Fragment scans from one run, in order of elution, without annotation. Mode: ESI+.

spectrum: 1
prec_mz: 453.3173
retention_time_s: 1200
productMz: [95.083, 107.084, 109.101, 119.085, 121.099, 133.101, 135.114, 145.100, 149.132, 161.131, 163.111, 163.149, 173.132, 175.144, 177.165, 187.145, 189.163, 201.165, 203.176, 205.159, 219.173, 220.174, 229.193, 235.166, 247.168, 285.178, 407.330, 435.329]
I: [221, 152, 116, 167, 228, 149, 158, 141, 136, 171, 219, 167, 118, 176, 180, 304, 410, 375, 167, 327, 999, 155, 118, 187, 352, 110, 383, 179]

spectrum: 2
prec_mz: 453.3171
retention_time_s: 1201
productMz: [95.085, 107.086, 109.101, 119.087, 121.100, 133.098, 135.114, 149.132, 163.108, 163.146, 175.145, 177.162, 187.148, 189.160, 191.178, 201.163, 202.168, 203.178, 205.159, 215.179, 219.174, 229.189, 235.166, 247.167, 255.212, 407.331, 408.334, 435.333]
I: [199, 259, 190, 142, 244, 254, 155, 171, 178, 121, 193, 227, 269, 391, 113, 628, 126, 186, 318, 153, 999, 150, 310, 370, 115, 386, 160, 172]

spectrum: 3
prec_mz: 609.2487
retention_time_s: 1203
productMz: [83.046, 255.238, 289.292, 340.254, 591.259]
I: [298, 286, 374, 321, 999]

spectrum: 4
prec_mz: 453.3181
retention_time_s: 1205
productMz: [95.085, 107.084, 109.102, 119.086, 121.100, 135.117, 137.096, 149.130, 159.117, 161.132, 163.110, 163.146, 175.144, 177.164, 187.146, 189.163, 201.164, 205.154, 213.163, 215.180, 219.174, 220.182, 229.195, 233.184, 235.168, 247.170, 407.328, 435.320]
I: [140, 218, 135, 191, 317, 161, 137, 174, 147, 200, 154, 122, 150, 157, 318, 510, 854, 308, 135, 166, 999, 155, 144, 138, 327, 426, 409, 171]

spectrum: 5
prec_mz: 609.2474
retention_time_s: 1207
productMz: [245.234, 265.152, 287.224, 301.205, 499.227, 531.226, 549.256, 550.241, 559.242, 560.273, 563.290, 566.228, 577.242, 591.254, 592.281, 607.249]
I: [87, 90, 122, 122, 100, 150, 117, 100, 173, 105, 135, 117, 255, 999, 364, 337]

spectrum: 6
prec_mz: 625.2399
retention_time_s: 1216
productMz: [146.103, 269.208, 303.230, 395.254, 478.331, 538.274, 581.271, 608.266, 608.373]
I: [534, 629, 508, 422, 508, 732, 456, 999, 430]

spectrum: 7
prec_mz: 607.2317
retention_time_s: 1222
productMz: [133.100, 163.162, 251.221, 287.212, 303.177, 547.205, 552.616]
I: [538, 999, 435, 469, 435, 435, 444]

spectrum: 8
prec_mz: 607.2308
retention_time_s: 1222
productMz: [209.174, 321.257, 515.393, 547.239]
I: [424, 381, 431, 999]

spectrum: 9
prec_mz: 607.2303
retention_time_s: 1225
productMz: [159.114, 187.094, 275.199, 288.308, 313.281, 490.809, 503.111, 529.224, 547.240, 547.314, 548.232]
I: [400, 370, 407, 496, 385, 452, 400, 370, 999, 533, 466]

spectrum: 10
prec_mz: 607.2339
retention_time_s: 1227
productMz: [151.136, 213.198, 229.153, 259.221, 285.254, 287.280, 303.240, 454.262, 547.258, 547.333, 548.243, 576.297, 578.296, 591.404]
I: [815, 753, 799, 891, 861, 753, 861, 784, 984, 845, 953, 845, 830, 999]

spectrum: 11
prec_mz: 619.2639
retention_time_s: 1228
productMz: [105.070, 201.166, 209.143, 243.218, 269.268, 301.069, 301.217, 302.075, 302.227, 303.231, 315.204]
I: [52, 57, 56, 57, 54, 999, 183, 186, 81, 52, 52]

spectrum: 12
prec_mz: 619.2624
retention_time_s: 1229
productMz: [133.102, 187.155, 195.134, 255.205, 285.223, 301.068, 301.215, 302.077, 302.212, 302.255, 303.075, 303.233, 319.205]
I: [83, 54, 54, 65, 93, 999, 346, 116, 58, 85, 57, 95, 82]

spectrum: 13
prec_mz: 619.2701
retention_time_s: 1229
productMz: [167.110, 181.109, 273.228, 299.208, 300.186, 301.068, 301.216, 302.069, 302.218, 302.255, 303.067, 303.226, 602.595, 619.275]
I: [56, 47, 48, 69, 45, 999, 166, 214, 49, 55, 56, 67, 48, 65]

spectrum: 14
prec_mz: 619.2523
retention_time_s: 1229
productMz: [133.098, 229.188, 234.991, 271.222, 273.228, 283.199, 299.253, 301.068, 301.216, 301.275, 302.080, 302.216, 303.230, 319.216]
I: [108, 41, 39, 59, 40, 92, 47, 999, 259, 93, 118, 56, 49, 60]

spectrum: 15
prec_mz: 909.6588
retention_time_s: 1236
productMz: [109.103, 123.120, 147.129, 177.164, 178.166, 195.178, 203.205, 205.190, 249.180, 259.212, 353.254, 367.281, 409.341, 410.352, 437.336, 438.339, 438.403, 455.352, 456.227, 456.361, 457.360, 467.263, 493.281]
I: [76, 74, 32, 230, 49, 58, 32, 40, 37, 32, 39, 38, 172, 45, 331, 141, 46, 999, 33, 267, 66, 47, 34]

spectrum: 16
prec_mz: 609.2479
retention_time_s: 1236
productMz: [243.170, 269.218, 273.196, 491.130, 580.883, 591.260, 592.252, 607.237]
I: [235, 235, 239, 186, 197, 999, 399, 399]

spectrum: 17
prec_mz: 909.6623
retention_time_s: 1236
productMz: [109.101, 177.161, 189.159, 195.174, 203.181, 261.197, 391.328, 409.342, 410.345, 411.351, 437.337, 438.340, 455.350, 456.355, 457.359]
I: [43, 229, 40, 108, 41, 33, 45, 181, 108, 35, 583, 183, 999, 383, 71]

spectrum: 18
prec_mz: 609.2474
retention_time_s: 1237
productMz: [301.199, 391.209, 481.400, 515.246, 531.248, 541.180, 549.233, 559.220, 577.230, 591.255, 591.443, 592.246, 593.344]
I: [94, 78, 77, 104, 131, 80, 106, 141, 83, 999, 118, 311, 82]

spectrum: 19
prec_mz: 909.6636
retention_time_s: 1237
productMz: [109.101, 177.164, 189.160, 195.178, 409.340, 437.340, 438.349, 455.349, 455.502, 456.353, 457.362]
I: [37, 165, 51, 76, 202, 399, 92, 999, 40, 290, 72]

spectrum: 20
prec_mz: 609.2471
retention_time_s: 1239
productMz: [531.238, 549.243, 550.238, 559.225, 577.246, 591.254, 592.260, 593.267]
I: [136, 55, 56, 99, 57, 999, 340, 46]

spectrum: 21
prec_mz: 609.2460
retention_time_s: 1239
productMz: [531.246, 549.240, 550.249, 559.224, 560.239, 591.254, 592.257, 593.257]
I: [150, 87, 54, 141, 59, 999, 436, 103]

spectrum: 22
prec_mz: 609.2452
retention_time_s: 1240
productMz: [531.229, 532.233, 549.225, 550.256, 559.229, 591.257, 592.262, 592.388, 593.260]
I: [113, 51, 52, 54, 120, 999, 356, 52, 121]

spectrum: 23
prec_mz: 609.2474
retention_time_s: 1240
productMz: [531.244, 549.231, 550.247, 559.229, 591.256, 592.260, 593.261]
I: [108, 68, 70, 90, 999, 410, 61]

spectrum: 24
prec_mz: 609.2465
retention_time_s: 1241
productMz: [531.234, 532.238, 559.227, 591.256, 591.457, 592.264, 593.265]
I: [86, 45, 104, 999, 40, 331, 51]

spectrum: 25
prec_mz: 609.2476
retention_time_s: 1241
productMz: [531.235, 550.249, 559.232, 591.256, 592.262, 593.266]
I: [81, 91, 114, 999, 341, 75]

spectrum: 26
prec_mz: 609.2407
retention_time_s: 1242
productMz: [531.234, 532.238, 550.252, 559.228, 577.230, 591.256, 592.256, 593.266]
I: [127, 59, 56, 82, 78, 999, 488, 77]

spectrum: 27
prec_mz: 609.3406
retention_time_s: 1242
productMz: [531.234, 532.220, 549.248, 550.267, 559.227, 591.260, 592.259, 593.262]
I: [153, 67, 75, 53, 99, 999, 477, 61]

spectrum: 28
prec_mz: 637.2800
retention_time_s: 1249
productMz: [207.143, 299.206, 301.220, 315.200, 317.233, 319.221, 331.057, 335.215, 337.294, 525.166, 526.176, 581.234, 582.238, 583.246, 622.508]
I: [72, 85, 79, 70, 83, 191, 79, 154, 79, 161, 80, 999, 342, 98, 72]

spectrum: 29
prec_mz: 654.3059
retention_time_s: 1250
productMz: [97.060, 233.170, 245.172, 271.249, 284.264, 285.238, 299.180, 301.219, 303.227, 317.209, 319.284, 339.248, 455.317, 581.234, 582.267, 591.437, 637.300, 637.536, 638.300, 639.298]
I: [49, 39, 51, 39, 41, 43, 41, 86, 137, 62, 48, 49, 46, 123, 60, 44, 999, 53, 254, 90]

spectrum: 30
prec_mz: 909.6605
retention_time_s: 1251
productMz: [163.145, 177.166, 203.182, 205.160, 249.190, 261.183, 391.342, 409.347, 409.478, 410.349, 411.356, 437.339, 438.344, 455.349, 456.351, 457.378]
I: [50, 52, 49, 61, 57, 31, 41, 601, 43, 182, 76, 420, 127, 999, 308, 45]

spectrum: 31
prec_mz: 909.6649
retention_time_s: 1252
productMz: [177.161, 203.183, 205.157, 249.184, 261.185, 391.333, 409.346, 410.346, 411.359, 437.333, 438.343, 455.349, 456.353, 457.353]
I: [79, 60, 184, 63, 37, 32, 762, 222, 60, 487, 134, 999, 367, 47]

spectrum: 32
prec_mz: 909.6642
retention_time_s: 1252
productMz: [177.164, 178.171, 201.166, 203.173, 205.158, 245.175, 249.183, 391.337, 392.344, 409.343, 410.347, 411.347, 437.336, 438.345, 455.347, 456.352, 457.354, 909.670]
I: [60, 47, 50, 82, 189, 31, 57, 40, 34, 682, 247, 55, 443, 124, 999, 394, 62, 36]

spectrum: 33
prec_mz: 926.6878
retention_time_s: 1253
productMz: [409.351, 410.370, 437.335, 438.371, 455.347, 456.349, 457.353, 457.437, 472.371, 473.378, 474.376, 574.404, 841.202]
I: [110, 43, 171, 43, 999, 373, 57, 43, 554, 301, 56, 37, 138]

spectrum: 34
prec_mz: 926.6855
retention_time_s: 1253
productMz: [205.158, 409.350, 410.345, 437.339, 437.425, 455.351, 456.350, 456.485, 457.353, 472.377, 473.411]
I: [41, 154, 35, 178, 43, 999, 371, 39, 72, 497, 155]

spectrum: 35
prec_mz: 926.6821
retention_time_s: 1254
productMz: [409.343, 437.336, 438.335, 455.348, 456.356, 472.377, 473.379]
I: [75, 135, 49, 999, 339, 471, 180]

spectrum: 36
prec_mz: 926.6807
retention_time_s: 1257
productMz: [205.160, 206.159, 409.350, 410.341, 437.338, 438.342, 455.350, 456.353, 457.347, 457.391, 472.379, 473.376]
I: [72, 31, 130, 35, 196, 43, 999, 348, 34, 35, 466, 239]

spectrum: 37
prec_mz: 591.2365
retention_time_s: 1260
productMz: [149.099, 173.129, 211.166, 532.372, 589.227]
I: [746, 720, 999, 679, 813]

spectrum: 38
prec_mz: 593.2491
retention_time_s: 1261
productMz: [95.082, 101.067, 257.234, 303.235, 533.264, 534.242, 579.556, 591.257, 591.502]
I: [59, 58, 53, 58, 124, 109, 57, 999, 79]

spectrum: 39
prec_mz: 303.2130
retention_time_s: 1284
productMz: [83.085, 91.056, 93.068, 95.083, 105.066, 107.085, 109.106, 119.083, 121.100, 123.114, 131.081, 133.100, 134.104, 145.100, 147.118, 149.156, 159.121, 160.108, 161.129, 162.131, 173.135, 175.143, 177.124, 185.125, 207.140, 207.192, 287.229, 301.185]
I: [79, 57, 160, 364, 295, 140, 66, 200, 57, 65, 79, 999, 165, 136, 200, 72, 79, 72, 118, 105, 76, 56, 59, 73, 95, 73, 67, 68]

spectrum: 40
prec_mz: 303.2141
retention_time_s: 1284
productMz: [69.080, 79.056, 81.069, 83.080, 91.051, 93.072, 95.084, 105.067, 107.092, 109.098, 119.084, 121.098, 123.115, 133.101, 134.103, 135.078, 145.095, 147.114, 157.122, 159.116, 161.133, 173.131, 175.141, 176.172, 189.163, 207.139, 257.216, 267.224]
I: [55, 66, 155, 54, 55, 93, 266, 176, 102, 109, 114, 111, 91, 999, 150, 56, 66, 171, 63, 144, 140, 243, 55, 55, 64, 71, 60, 55]

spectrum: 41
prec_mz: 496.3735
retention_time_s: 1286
productMz: [95.081, 109.120, 127.125, 133.098, 134.104, 147.115, 169.120, 175.144, 185.131, 207.188, 257.189, 285.223, 303.229, 304.234]
I: [77, 60, 50, 250, 67, 98, 45, 48, 52, 63, 179, 95, 999, 186]

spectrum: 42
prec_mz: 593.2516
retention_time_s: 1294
productMz: [133.102, 285.234, 289.191, 533.249, 587.518]
I: [441, 428, 324, 999, 318]

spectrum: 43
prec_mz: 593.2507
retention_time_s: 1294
productMz: [291.117, 445.203, 533.248, 533.327]
I: [363, 417, 999, 773]

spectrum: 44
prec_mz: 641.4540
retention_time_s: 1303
productMz: [123.116, 133.099, 177.124, 181.120, 187.147, 231.171, 247.173, 267.208, 267.257, 271.285, 285.218, 286.225, 303.229, 303.345, 304.234, 319.222, 321.243, 322.242, 322.286, 323.252, 339.251, 340.251, 605.446, 611.465, 612.487, 623.477, 623.647, 624.466]
I: [112, 272, 63, 61, 135, 56, 57, 191, 93, 62, 999, 295, 674, 58, 85, 98, 704, 80, 86, 85, 428, 112, 130, 265, 63, 567, 69, 458]

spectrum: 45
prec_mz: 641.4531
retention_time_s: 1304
productMz: [123.119, 124.117, 133.100, 134.100, 149.135, 187.147, 255.201, 267.206, 271.264, 273.214, 285.220, 286.222, 287.279, 302.215, 303.230, 304.237, 321.239, 322.253, 323.237, 339.249, 340.264, 597.804, 605.450, 611.464, 612.472, 623.462, 624.468, 625.471]
I: [86, 66, 320, 67, 87, 257, 72, 100, 67, 72, 795, 276, 60, 63, 758, 167, 999, 205, 77, 386, 93, 67, 105, 182, 172, 572, 272, 159]

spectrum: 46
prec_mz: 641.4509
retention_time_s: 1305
productMz: [123.113, 133.103, 134.103, 135.114, 173.134, 175.142, 187.150, 267.217, 273.215, 285.218, 286.219, 287.221, 303.230, 303.317, 304.231, 319.231, 321.242, 322.249, 339.251, 340.247, 529.378, 605.450, 606.460, 611.461, 612.464, 623.456, 624.460, 625.522]
I: [125, 437, 101, 84, 122, 75, 168, 220, 107, 999, 143, 84, 808, 142, 321, 73, 779, 216, 621, 153, 87, 179, 91, 240, 151, 819, 286, 78]

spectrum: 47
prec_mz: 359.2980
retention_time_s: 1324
productMz: [57.068, 67.052, 69.069, 71.085, 72.087, 81.069, 83.084, 85.067, 85.100, 86.107, 95.085, 95.123, 96.092, 97.099, 99.121, 109.099, 111.116, 113.133, 123.113, 137.129, 141.163, 151.161, 249.256, 267.270, 268.276, 285.276, 341.304, 342.303]
I: [63, 165, 143, 999, 84, 369, 358, 66, 910, 96, 905, 60, 85, 356, 107, 372, 158, 97, 240, 157, 65, 65, 61, 229, 61, 128, 224, 152]

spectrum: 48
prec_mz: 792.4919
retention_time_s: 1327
productMz: [285.159, 303.221, 335.216, 341.265, 395.242, 396.247]
I: [56, 54, 158, 69, 999, 341]

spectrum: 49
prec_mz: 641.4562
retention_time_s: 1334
productMz: [114.051, 123.113, 133.102, 149.165, 155.108, 176.159, 207.139, 257.180, 257.220, 285.220, 289.261, 299.201, 301.246, 303.230, 304.240, 319.225, 321.241, 325.273, 339.252, 340.252, 428.096, 519.368, 605.454]
I: [47, 52, 148, 52, 49, 56, 59, 80, 64, 95, 81, 47, 47, 999, 197, 49, 175, 62, 468, 71, 52, 52, 71]

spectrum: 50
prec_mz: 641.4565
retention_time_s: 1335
productMz: [133.100, 195.129, 207.141, 221.157, 258.189, 271.194, 280.225, 285.216, 301.225, 303.229, 303.336, 304.236, 307.272, 321.249, 322.268, 339.253, 340.249, 341.252, 589.441, 607.466, 623.409, 623.473]
I: [93, 49, 38, 34, 44, 45, 37, 48, 37, 999, 36, 313, 37, 95, 74, 287, 88, 33, 34, 37, 37, 36]

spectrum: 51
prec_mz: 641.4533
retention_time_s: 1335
productMz: [125.095, 133.100, 151.153, 169.112, 256.228, 257.210, 259.210, 275.230, 285.232, 286.230, 301.258, 303.231, 304.232, 305.236, 305.291, 319.231, 321.238, 321.299, 322.250, 326.290, 339.250, 340.255, 607.536, 622.482, 639.476]
I: [45, 156, 40, 39, 42, 44, 35, 39, 81, 48, 42, 999, 280, 91, 40, 45, 106, 38, 43, 35, 510, 137, 38, 40, 35]

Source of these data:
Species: Eremophila enata
Mass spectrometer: micrOTOF-Q II
Preparation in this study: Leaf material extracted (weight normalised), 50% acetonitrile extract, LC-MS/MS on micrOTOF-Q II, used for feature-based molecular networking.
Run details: setting: eremean; material: leaf extract; phylogenetic clade: h12
Project: Plant tribe Myoporeae: 291 species and subspecies
Keywords: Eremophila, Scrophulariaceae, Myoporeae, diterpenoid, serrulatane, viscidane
